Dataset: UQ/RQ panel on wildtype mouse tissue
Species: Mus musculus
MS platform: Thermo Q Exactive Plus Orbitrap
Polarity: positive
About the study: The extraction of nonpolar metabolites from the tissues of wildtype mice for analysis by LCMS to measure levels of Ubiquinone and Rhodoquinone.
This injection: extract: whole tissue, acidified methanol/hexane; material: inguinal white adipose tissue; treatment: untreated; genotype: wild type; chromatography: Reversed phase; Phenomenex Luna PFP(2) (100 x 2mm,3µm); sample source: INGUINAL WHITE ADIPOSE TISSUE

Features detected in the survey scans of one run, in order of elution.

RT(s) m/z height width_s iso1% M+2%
317 736.7 1.3e4 8 - -
317 792.6 1.2e4 5 - -
317 696.6 1.1e4 5 - -
318 809.6 4.3e4 5 - -
318 835.6 3.4e4 6 - -
318 752.5 3.3e4 123 - -
318 783.6 3.2e4 7 - -
318 967.8 2.7e4 6 - -
318 889.2 2.4e4 7 87 -
318 877.2 1.6e4 5 - -
318 717.5 1.4e4 17 - -
318 768.6 1.2e4 4 - -
318 719.5 9.6e3 4 - -
319 656.5 1.6e4 10 - -
319 788.8 1.2e4 5 - -
319 730.7 9.9e3 49 - -
319 979.7 3.9e4 11 73 -
319 766.5 2.7e4 21 - -
319 659.5 1.9e4 6 - -
319 698.8 1.4e4 30 - -
319 682.8 9.3e3 8 - -
320 812.7 3.4e4 8 44 -
320 902.2 2.7e4 9 - -
320 670.4 2.6e4 28 - -
320 877.7 2.5e4 6 - -
320 657.5 2.3e4 4 - -
320 741.6 1.6e4 9 - -
320 915.2 1.4e4 12 - -
320 755.6 1.3e4 4 - -
320 707.5 1.2e4 16 - -
320 667.7 9.3e3 7 - -
320 976.7 3.6e4 10 - -
320 644.5 3.3e4 7 - -
320 903.2 2.6e4 6 - -
320 995.7 1.3e4 9 - -
321 832.7 4.6e4 6 78 -
321 806.7 4.5e4 5 67 -
321 710.6 1.1e4 4 - -
322 811.6 3.9e4 6 - -
322 758.6 2.0e4 9 - -
